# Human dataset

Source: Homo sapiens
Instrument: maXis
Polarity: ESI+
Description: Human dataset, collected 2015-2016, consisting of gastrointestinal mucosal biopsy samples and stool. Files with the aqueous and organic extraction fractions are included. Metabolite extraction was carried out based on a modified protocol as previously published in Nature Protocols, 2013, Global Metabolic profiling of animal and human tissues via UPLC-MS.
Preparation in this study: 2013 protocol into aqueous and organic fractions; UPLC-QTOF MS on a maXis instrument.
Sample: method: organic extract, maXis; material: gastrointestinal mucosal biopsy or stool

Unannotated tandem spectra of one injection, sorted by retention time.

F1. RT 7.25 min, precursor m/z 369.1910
52.9151 3
91.0525 7
105.0660 7
107.0822 23
115.9526 3
117.0635 7
119.0806 100
120.0843 7
124.9921 3
130.9767 3
131.0788 5
133.0595 26
133.0827 5
135.0730 10
136.0939 3
137.0871 3
154.0127 3
157.0956 3
159.1118 13
187.1049 3
201.1470 3
205.1167 4
229.9819 4
238.8927 3
287.2607 3
296.9614 3
330.9320 3
367.0274 3

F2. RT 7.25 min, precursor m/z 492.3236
98.9807 10
119.0813 9
122.0561 12
136.0532 10
154.9070 11
155.0040 24
168.9514 11
173.0117 10
184.0658 37
211.0713 11
221.1222 11
274.8174 10
280.9239 10
320.3172 100
321.3245 23
332.1263 10
336.9398 10
338.3258 43
339.1728 10
346.9186 9
355.1990 17
359.2812 10
387.2097 10
418.2940 30
419.2465 9
452.2182 9
474.3172 19
492.3225 18

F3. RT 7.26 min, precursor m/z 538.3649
99.9895 3
104.1013 19
119.0806 5
124.9941 12
147.9921 3
151.0057 3
163.0745 3
166.0604 5
169.0215 3
171.0564 4
183.9431 3
184.0651 100
184.1804 3
185.0699 9
203.0260 3
209.0748 5
209.9295 6
211.9031 5
227.9384 5
230.9219 4
240.0924 3
285.9424 8
316.2373 3
341.2897 5
355.3092 7
356.3063 4
520.3497 7
538.3641 18

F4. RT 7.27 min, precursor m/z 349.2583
54.9691 4
109.0593 5
118.0792 4
119.0119 5
119.0822 5
123.0749 12
124.0852 4
133.0593 6
133.0974 4
135.0744 5
147.1078 3
171.1110 5
179.1346 100
180.1390 12
181.1554 4
193.1474 4
207.0067 7
207.1691 4
225.0111 4
233.1397 5
235.9525 4
237.0517 4
281.0672 3
284.0878 4
289.2401 6
293.1986 5
317.3553 4
349.2591 21

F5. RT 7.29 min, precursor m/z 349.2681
121.1023 8
123.0770 44
123.0968 10
135.0757 12
137.0893 12
149.0940 11
164.8421 8
175.1480 9
179.1396 100
180.1419 18
188.9960 9
192.0194 8
205.9871 8
209.0136 9
210.0321 17
225.0150 13
232.8509 10
239.0520 9
247.0374 14
253.0091 9
261.1839 8
281.2037 9
293.2072 30
294.2089 14
331.2501 18
347.2156 9
347.3156 9
349.2664 35

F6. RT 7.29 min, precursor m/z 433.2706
95.9236 43
98.9822 42
109.0658 41
111.0425 38
112.9985 78
116.9851 46
139.1075 40
142.0586 41
158.9946 41
161.1253 45
163.0022 46
167.0263 39
169.0242 100
169.0567 55
181.0741 42
214.8559 45
228.0171 41
241.0661 44
264.9398 71
265.2484 39
286.7979 39
321.2450 61
324.9035 52
339.0087 39
349.9731 41
391.1779 96
409.1894 57
420.4253 51

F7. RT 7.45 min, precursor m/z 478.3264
97.0615 14
98.9882 15
112.9988 17
155.0083 22
169.0239 21
199.0179 14
203.0053 16
227.0401 13
232.9211 13
238.0670 15
239.0575 18
251.0753 13
251.1005 13
281.1181 14
282.0821 13
308.3295 100
326.3377 44
339.2861 27
340.2940 13
346.7433 14
366.0750 14
369.2117 14
405.3345 13
406.2952 13
407.1213 13
417.3235 15
435.2448 14
459.4589 17

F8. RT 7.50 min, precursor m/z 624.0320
331.9528 2
393.9692 3
455.9862 3
475.9934 3
477.9883 5
540.0046 11
558.0157 4
622.0289 100
624.0328 2

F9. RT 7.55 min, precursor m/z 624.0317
393.9690 4
413.9757 2
415.9696 3
455.9865 3
475.9912 3
477.9873 6
540.0044 12
541.0066 2
558.0156 5
622.0281 100
624.0313 3

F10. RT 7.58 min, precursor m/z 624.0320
393.9693 4
413.9753 2
455.9867 3
475.9932 3
477.9871 5
540.0045 12
558.0153 4
622.0287 100
624.0317 3

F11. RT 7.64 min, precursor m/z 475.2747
109.1019 3
118.0893 2
123.1141 3
134.9804 28
149.1354 2
198.1592 2
209.0151 18
209.0527 2
214.8954 2
229.8473 2
277.1308 2
278.0382 2
279.7379 2
285.2769 4
285.7608 2
285.7977 2
341.3017 50
342.3057 9
342.3536 2
343.3108 2
365.2625 2
381.0740 2
381.2955 11
382.2982 6
443.2508 4
457.2646 5
473.4112 2
475.2742 100

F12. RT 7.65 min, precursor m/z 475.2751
109.0989 2
112.9977 2
113.1311 2
116.9021 2
123.1191 2
134.9797 26
147.0792 2
168.9538 2
176.9919 3
195.1015 2
209.0171 13
277.1408 2
303.2861 2
308.0576 1
322.9761 2
341.3007 50
342.3022 12
343.3066 3
363.2825 2
381.2906 8
382.2957 2
441.2001 2
443.2454 2
446.2708 2
457.2718 4
461.2979 2
473.3166 2
475.2743 100

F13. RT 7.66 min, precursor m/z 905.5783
112.9982 12
169.0243 98
170.0278 6
187.0346 8
267.2672 3
341.3016 100
342.3047 23
343.3084 3
435.2828 35
436.2851 9

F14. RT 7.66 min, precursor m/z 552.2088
156.1364 5
186.9277 5
194.9234 7
200.9464 5
209.9337 20
210.9294 5
211.9145 34
212.9206 15
227.9463 16
229.9262 54
230.9321 15
239.9466 31
240.9461 5
242.9526 7
244.9504 5
245.9549 12
247.9360 38
255.9403 16
257.9567 13
258.9587 9
260.9626 7
262.9595 6
273.9500 10
285.9507 100
286.9536 9
341.3007 6
369.3325 12
552.2020 6

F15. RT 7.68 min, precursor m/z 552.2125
104.1060 11
169.0267 8
184.0717 39
184.9289 12
185.9364 11
199.9179 11
202.9393 9
209.9373 10
211.9163 56
212.9249 17
224.9797 8
227.9462 26
229.9259 77
230.9326 16
239.9473 28
242.9557 7
244.9529 13
245.9580 14
247.9382 28
254.9428 7
255.9410 13
257.9592 20
258.9571 9
273.9537 11
285.9537 100
286.9553 11
341.3004 8
369.3360 10

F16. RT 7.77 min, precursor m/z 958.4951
295.9160 26
313.9256 22
333.9272 45
334.9319 22
336.9383 21
341.3050 83
342.3047 26
349.9392 16
351.9393 100
352.9458 24
392.9591 38
407.9669 20
450.1809 13
489.1975 19
506.2087 20
524.2167 25
525.2156 23
601.1962 26
618.2007 40
619.2014 18
621.2067 14
659.2120 30
660.2194 15
674.2190 43
675.2332 14
940.4854 28
941.4901 43
958.4946 21

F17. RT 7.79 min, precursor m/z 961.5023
169.0260 17
267.2735 13
277.9017 11
280.9096 10
295.9158 15
313.9221 15
324.9921 13
333.9246 30
334.9393 18
336.9366 21
341.3039 100
342.3080 33
351.9406 70
356.9501 11
392.9636 23
491.2018 10
506.2048 13
509.2157 44
511.2149 18
524.2235 17
601.2021 14
603.1931 12
618.2047 19
659.2281 15
661.2135 15
940.4819 16
941.4902 11
959.4885 18

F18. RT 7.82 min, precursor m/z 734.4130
184.0736 41
184.9288 22
197.9424 16
222.9424 15
239.9482 57
242.9523 13
257.9564 58
280.9861 14
281.9890 18
282.1257 43
299.2482 14
320.0792 21
338.1889 48
341.3035 14
366.1228 17
376.1404 12
394.1182 13
395.1237 38
412.1265 44
413.1353 31
414.1390 14
430.1392 55
431.1441 15
468.1564 100
469.1570 53
470.1676 26
524.2211 19
732.4254 13

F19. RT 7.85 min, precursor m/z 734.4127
184.0720 26
188.0168 16
202.0374 11
207.9232 12
236.1163 11
239.9460 48
240.9516 14
257.9595 33
260.9676 12
282.1279 32
283.1297 14
338.1858 15
341.3017 13
348.1097 14
349.1235 11
394.1197 22
412.1275 38
413.1371 20
428.1404 10
430.1435 52
450.1537 16
468.1562 100
469.1609 19
486.1994 14
506.2106 12
509.2173 13
524.2178 29
734.4145 13

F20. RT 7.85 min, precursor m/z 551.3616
113.9757 45
127.9907 42
129.9724 36
141.9705 43
142.0070 50
155.9852 30
159.9799 66
170.0012 46
184.0162 86
184.0731 30
185.9937 30
188.0131 100
198.0339 34
202.0276 44
211.9128 57
212.9253 35
229.9281 62
242.9560 28
247.9353 39
282.1287 93
283.1324 97
284.1404 33
285.9517 67
301.1492 65
319.1537 97
320.1552 31
369.3345 33
509.2738 40

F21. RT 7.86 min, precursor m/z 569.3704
130.0087 55
142.0051 79
152.1201 64
155.0738 54
170.0044 83
170.9745 66
173.9987 81
175.0979 57
181.0828 58
184.0231 83
185.9912 66
188.0143 90
198.0330 56
202.0226 70
235.1378 56
259.9589 53
262.1202 53
282.1268 100
283.1360 87
284.1418 75
285.1001 61
303.9672 54
337.1585 72
341.3083 67
342.1711 67
352.2689 60
422.3411 67
531.2559 85

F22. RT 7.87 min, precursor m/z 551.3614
113.9756 25
115.9556 25
127.9907 47
142.0081 78
155.9871 27
156.0211 33
159.9780 45
170.0013 69
183.1402 30
184.0164 87
198.0291 48
202.0257 27
211.9134 83
212.0460 32
227.9454 27
229.9262 46
244.9538 26
247.9365 42
281.1211 24
282.1259 73
283.1341 59
285.9519 100
301.1425 41
302.1479 30
319.1570 34
337.1646 48
509.2785 31
549.3292 26

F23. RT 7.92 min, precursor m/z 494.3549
98.9847 4
104.1061 2
155.0081 6
184.0701 8
259.7422 2
322.3431 100
323.3452 22
324.3492 3
340.3531 22
341.3581 12
420.3189 5
421.3232 2
476.3423 9
477.3474 2
494.3527 15

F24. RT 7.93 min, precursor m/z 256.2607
97.9676 9
102.0891 18
111.9754 8
116.1033 15
117.9554 16
120.9184 8
123.0766 9
126.9637 9
133.1060 10
135.0809 19
135.9685 14
137.9653 10
143.0841 8
144.9917 9
148.9718 9
158.1146 10
161.1282 12
161.1635 9
162.9830 9
169.9754 15
175.9856 10
180.8775 9
189.9981 18
192.9087 10
207.8728 14
211.1615 9
225.8870 10
256.2607 100

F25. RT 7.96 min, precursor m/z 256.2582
95.0822 11
101.9630 18
102.0910 11
111.0779 12
115.9603 11
116.1030 11
118.9645 12
121.9642 13
139.0261 11
141.9638 12
147.0415 12
152.9694 12
157.9698 28
161.9805 18
166.9803 13
172.1665 11
175.9770 11
189.9949 15
195.9984 11
199.8704 14
201.0524 11
204.8867 12
207.8707 15
213.8715 12
233.8947 19
243.0477 11
253.8943 14
256.2571 100

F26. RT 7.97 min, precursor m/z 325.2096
93.8947 34
107.0826 30
119.0854 36
120.0868 32
135.1153 32
137.1307 30
149.0202 66
156.8945 30
182.0849 28
185.2041 28
186.2185 100
187.2331 37
194.8513 28
202.8705 34
209.9554 28
212.9035 31
215.8906 33
218.9760 28
221.0872 31
221.9629 37
226.8671 30
228.8865 52
243.8840 56
251.1579 31
261.8904 29
262.8907 34
263.8907 32
281.1953 40

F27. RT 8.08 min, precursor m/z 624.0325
331.9527 2
393.9693 3
413.9775 2
415.9714 2
455.9860 3
475.9928 3
477.9881 5
540.0047 12
558.0155 4
622.0286 100
624.0310 3

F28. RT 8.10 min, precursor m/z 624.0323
331.9534 2
351.9598 2
393.9703 4
413.9750 2
415.9717 3
455.9858 4
475.9922 4
477.9884 6
540.0057 17
558.0147 5
622.0288 100
624.0331 3

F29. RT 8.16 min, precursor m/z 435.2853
50.9036 7
112.9994 19
150.0921 7
155.0085 7
159.9685 7
163.0123 7
169.0264 100
174.0265 7
198.0323 7
205.0157 7
219.0459 7
226.9173 7
230.9625 9
245.0489 9
246.0549 7
257.0858 10
279.1586 8
304.6678 8
305.2146 7
307.1570 8
310.1673 7
325.9591 8
339.8049 7
341.9518 7
352.1124 8
369.1486 7
389.7478 7
433.3054 8

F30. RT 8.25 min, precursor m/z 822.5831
104.1056 3
125.0036 2
126.1016 3
134.9203 2
184.0728 100
184.1335 2
185.0750 12
198.0859 2
227.0130 2
306.0118 3
429.9940 2
461.8051 2
466.2454 3
483.8515 2
497.3633 2
519.2587 2
533.5237 2
539.1353 3
547.9308 2
550.3484 2
642.5342 2
650.4320 7
651.4464 5
651.4886 3
704.4930 4
772.5362 3
791.5642 2
822.5771 15

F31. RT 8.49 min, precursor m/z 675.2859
143.1141 2
147.1164 2
172.0329 2
184.0747 17
185.1724 2
193.0527 2
209.1412 2
264.8619 2
289.0949 2
316.0260 2
321.1136 2
337.3153 2
344.2153 2
349.2139 2
351.2526 4
359.2618 2
366.0248 2
367.1955 14
368.1991 3
408.1642 2
409.1812 8
410.1775 4
410.2470 2
421.3201 2
471.1333 4
475.2761 2
524.3829 2
675.2855 100

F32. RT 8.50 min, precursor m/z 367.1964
97.0643 13
102.0922 12
111.9857 18
114.0927 12
123.9711 11
138.1383 10
141.9560 23
145.1008 10
147.1177 15
153.0249 11
164.9992 11
173.1009 13
173.1349 18
175.1153 20
181.0516 22
183.1250 11
191.0437 11
198.1064 12
229.0742 12
245.0820 12
245.1567 10
250.1051 12
251.0837 11
295.1114 13
305.2812 11
316.8287 12
365.2671 21
367.1959 100

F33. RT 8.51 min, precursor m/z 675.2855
91.0617 8
139.0111 8
147.0960 10
179.0193 15
184.0716 27
186.9701 9
197.0837 8
197.1172 8
201.0944 9
204.0810 8
235.1460 9
255.0903 7
280.8606 7
321.2368 10
347.2534 8
349.2134 11
351.2073 9
358.9215 8
361.1692 8
367.1968 10
367.2656 9
368.1974 10
371.1959 9
395.1418 9
408.2043 7
641.4570 9
673.2722 30
675.2849 100

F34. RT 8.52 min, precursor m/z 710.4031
126.9815 16
134.9919 15
137.9856 12
139.9895 11
151.9927 19
165.9702 14
193.0058 14
204.0286 13
208.0208 14
213.0413 15
215.9893 16
225.0412 12
227.0503 14
228.0568 16
234.0350 15
237.0373 12
249.0563 11
254.0696 24
267.0675 12
285.0551 11
287.0717 11
288.0866 11
301.0913 12
335.1920 17
382.1652 43
383.1686 100
384.1715 34
385.1688 23

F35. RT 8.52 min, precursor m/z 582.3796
95.0892 6
98.9855 9
118.0890 4
155.0123 18
161.9924 4
173.0203 9
173.1559 4
177.1095 3
184.0742 4
193.1964 4
212.2119 4
242.0427 5
250.2655 4
260.0558 5
270.2788 4
280.0949 4
286.9999 4
323.0221 4
323.3297 5
397.3690 100
398.3727 32
399.3795 8
410.3626 15
410.4283 5
477.3342 10
478.3322 5
521.2991 4
558.0179 5

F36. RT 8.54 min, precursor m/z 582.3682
95.0830 4
98.9812 8
106.0505 3
107.0855 4
120.0846 3
145.0991 3
155.0083 14
173.0209 21
184.0726 3
186.0162 4
215.0609 3
217.1540 5
231.1686 3
287.2353 3
301.1379 3
305.2428 4
306.3322 3
310.1186 3
321.2289 3
323.3272 7
341.3457 3
351.0241 3
356.2535 3
397.3616 100
398.3658 19
399.3642 6
410.3589 13
478.3216 6

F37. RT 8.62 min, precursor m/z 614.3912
155.9841 6
165.9684 6
173.9939 7
198.0309 6
210.0304 9
224.0463 12
236.0467 8
237.0529 5
238.0613 14
255.0622 10
263.0681 6
269.0786 9
275.0710 9
276.0760 7
277.0853 30
278.0920 16
289.0838 6
291.0992 8
295.0947 20
296.0966 10
330.1221 6
332.1406 23
333.1409 8
334.1558 100
335.1598 56
336.1625 7
337.1626 16
352.1648 15

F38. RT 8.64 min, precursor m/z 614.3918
127.9885 9
155.9841 8
159.9820 8
184.0151 10
196.0147 12
202.0363 10
224.0452 16
237.0533 8
238.0619 17
255.0628 7
257.0801 7
263.0632 7
275.0685 17
277.0864 31
278.0926 22
291.0994 12
295.0951 20
296.0982 16
318.1270 7
330.1248 8
332.1392 24
333.1451 8
334.1563 100
335.1595 44
336.1648 8
337.1628 9
352.1671 18
353.1711 11

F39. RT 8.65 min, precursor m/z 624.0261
393.9666 3
455.9822 3
475.9876 3
477.9828 5
540.0002 12
558.0089 4
622.0227 100
624.0267 3

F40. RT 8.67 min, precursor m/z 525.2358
98.9862 3
104.1071 6
159.8880 3
168.9972 3
172.9478 4
184.0718 14
196.0760 3
198.0544 3
214.9582 3
217.1583 4
231.0350 3
233.0789 3
249.1075 4
257.1208 4
264.0741 3
270.1556 3
291.2256 3
333.1506 3
341.3025 6
358.9297 3
375.2017 3
385.2948 3
391.1658 9
410.9726 3
476.6945 3
505.2658 3
506.7655 4
525.2371 100

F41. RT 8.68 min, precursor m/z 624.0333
331.9524 2
393.9700 4
413.9753 3
455.9870 3
475.9931 3
477.9879 6
540.0050 14
558.0154 5
622.0291 100
624.0312 3

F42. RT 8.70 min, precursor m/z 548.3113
103.0557 12
105.0672 16
105.1242 13
119.0899 20
171.1164 43
175.0144 17
175.1141 11
203.9440 12
227.0470 15
229.0572 13
231.0772 16
233.1881 11
257.0602 14
283.1069 40
284.1154 11
313.1189 100
314.1222 17
339.1805 17
369.1766 28
370.1762 11
429.3059 11
447.1923 66
448.1890 24
494.0030 13
500.4846 11
503.2612 35
504.2630 21
505.2586 12

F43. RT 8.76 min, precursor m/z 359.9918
137.0621 10
157.0006 9
167.0339 13
189.1163 11
191.0511 10
193.0179 9
201.0918 40
228.9398 9
229.0864 9
251.0248 9
255.0944 12
255.1726 11
257.1536 37
271.2066 10
278.8895 13
283.1646 11
285.1425 10
297.1879 18
298.1890 51
299.1974 61
300.1973 17
301.3701 9
301.8499 11
311.1620 25
339.2664 9
341.2114 100
341.2894 11
342.2124 35

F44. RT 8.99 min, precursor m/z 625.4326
393.9707 3
413.9743 3
415.9727 2
455.9855 3
475.9897 4
477.9881 6
540.0049 17
541.0078 4
558.0144 4
622.0278 100
623.0286 33

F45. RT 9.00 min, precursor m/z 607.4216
113.9739 22
115.9540 12
127.9911 21
129.9706 23
131.9843 10
141.9697 13
142.0079 16
170.0019 32
171.0020 14
184.0174 40
184.0751 11
186.0160 11
188.0114 63
198.0347 29
202.0282 15
218.0890 10
222.1071 13
254.0965 11
310.1571 49
311.1628 31
312.1746 15
329.1785 25
330.1783 20
347.1836 24
351.2251 100
352.2303 26
365.1959 14
607.4146 51

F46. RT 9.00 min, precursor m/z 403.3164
98.9834 13
115.9645 7
122.9628 5
123.9633 7
128.9637 6
131.9582 5
137.0993 5
146.9790 8
151.0090 5
155.0092 9
155.0366 7
165.0166 6
171.1353 8
174.9897 5
188.8593 7
203.0422 6
215.0834 7
218.0348 6
229.1112 6
267.0713 8
267.9481 8
289.9445 6
292.2609 7
311.9444 6
349.9690 6
384.3391 5
401.2998 7
403.3181 100

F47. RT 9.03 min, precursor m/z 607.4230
113.9756 11
115.9537 12
127.9908 19
129.9710 12
131.9840 11
141.9720 16
142.0065 12
159.9815 14
170.0012 24
171.0057 11
184.0172 23
188.0124 44
198.0325 32
202.0292 12
224.1218 11
226.0623 12
254.1312 10
257.0822 12
309.1477 10
310.1589 69
311.1631 44
312.1685 29
328.1738 10
329.1758 23
331.1800 10
347.1891 18
351.2253 100
352.2284 25

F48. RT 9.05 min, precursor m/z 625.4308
289.9432 3
310.1545 2
331.9511 2
393.9675 5
413.9743 5
415.9706 3
455.9822 3
475.9890 3
476.9911 2
477.9851 10
478.9907 4
540.0005 14
541.0038 6
542.0072 2
558.0126 7
559.0135 4
622.0246 100
623.0265 50

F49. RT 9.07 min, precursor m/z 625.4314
289.9428 3
331.9492 3
333.9464 2
351.9578 3
393.9660 4
413.9719 5
415.9682 4
455.9840 2
475.9888 4
477.9849 9
540.0013 19
541.0024 7
542.0070 2
558.0132 7
559.0165 3
622.0251 100
623.0274 57

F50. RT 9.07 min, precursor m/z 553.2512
119.0839 9
123.0350 3
134.9796 3
137.0963 4
152.1487 3
157.0969 3
186.9430 3
187.0381 3
207.0431 3
212.0555 3
214.1156 3
265.1786 3
292.0285 3
296.2023 3
299.1366 3
303.2417 4
307.9919 3
313.2090 6
331.2103 10
351.1471 3
363.2830 4
380.2061 3
419.1811 7
420.1853 9
427.3167 3
478.3234 5
490.7027 3
553.2510 100

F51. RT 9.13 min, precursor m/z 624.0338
331.9521 2
393.9685 4
413.9746 2
455.9850 3
475.9917 3
477.9884 6
540.0042 13
558.0162 4
622.0286 100
624.0317 3
